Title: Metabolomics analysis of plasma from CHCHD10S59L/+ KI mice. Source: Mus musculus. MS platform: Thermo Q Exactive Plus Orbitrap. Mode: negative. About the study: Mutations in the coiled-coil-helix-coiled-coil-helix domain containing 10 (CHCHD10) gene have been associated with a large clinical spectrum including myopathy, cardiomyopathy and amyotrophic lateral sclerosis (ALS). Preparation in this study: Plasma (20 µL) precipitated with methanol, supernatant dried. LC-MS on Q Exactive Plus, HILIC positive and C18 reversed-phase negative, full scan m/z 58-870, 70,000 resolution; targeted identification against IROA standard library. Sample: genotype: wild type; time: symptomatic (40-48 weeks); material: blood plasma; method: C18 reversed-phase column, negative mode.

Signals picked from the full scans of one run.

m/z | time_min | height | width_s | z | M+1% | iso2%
182.012 | 0.87 | 2.8e5 | 1 | - | - | -
319.055 | 0.87 | 2.7e5 | 1 | - | - | -
149.008 | 0.87 | 2.5e5 | 3 | - | - | -
113.925 | 0.87 | 2.2e5 | 3 | - | - | -
412.883 | 0.88 | 1.1e6 | 1 | - | - | -
341.895 | 0.88 | 9.7e5 | 2 | - | - | -
339.898 | 0.88 | 9.2e5 | 2 | - | - | -
450.839 | 0.88 | 8.4e5 | 1 | - | - | -
439.086 | 0.88 | 8.0e5 | 2 | - | - | -
274.105 | 0.88 | 7.9e5 | 2 | - | - | -
382.105 | 0.88 | 7.1e5 | 1 | - | - | -
211.970 | 0.88 | 6.8e5 | 2 | - | - | -
158.924 | 0.88 | 6.6e5 | 2 | - | - | -
353.090 | 0.88 | 5.9e5 | 2 | - | - | -
394.846 | 0.88 | 5.6e5 | 1 | - | - | -
294.070 | 0.88 | 5.5e5 | 2 | - | - | -
267.945 | 0.88 | 4.6e5 | 1 | - | - | -
234.869 | 0.88 | 4.6e5 | 1 | - | - | -
350.966 | 0.88 | 4.4e5 | 1 | - | - | -
256.877 | 0.88 | 4.2e5 | 2 | - | - | -
349.966 | 0.88 | 3.9e5 | 1 | - | - | -
488.795 | 0.88 | 3.8e5 | 1 | - | - | -
231.062 | 0.88 | 3.6e5 | 2 | - | - | -
234.900 | 0.88 | 3.2e5 | 2 | - | - | -
179.019 | 0.88 | 3.1e5 | 1 | - | - | -
491.908 | 0.88 | 3.0e5 | 1 | - | - | -
343.892 | 0.88 | 2.7e5 | 2 | - | - | -
181.965 | 0.88 | 2.4e5 | 1 | - | - | -
334.852 | 0.88 | 2.3e5 | 1 | - | - | -
380.088 | 0.88 | 2.2e5 | 1 | - | - | -
201.965 | 0.88 | 1.7e5 | 2 | - | - | -
324.084 | 0.88 | 1.7e5 | 2 | - | - | -
136.916 | 0.88 | 1.1e6 | 1 | - | - | -
223.831 | 0.88 | 9.7e5 | 2 | - | - | -
228.861 | 0.88 | 9.1e5 | 2 | - | - | -
381.085 | 0.88 | 8.1e5 | 1 | - | - | -
348.820 | 0.88 | 7.6e5 | 1 | - | - | -
350.817 | 0.88 | 7.3e5 | 1 | - | - | -
332.846 | 0.88 | 6.1e5 | 1 | - | - | -
261.806 | 0.88 | 5.9e5 | 1 | - | - | -
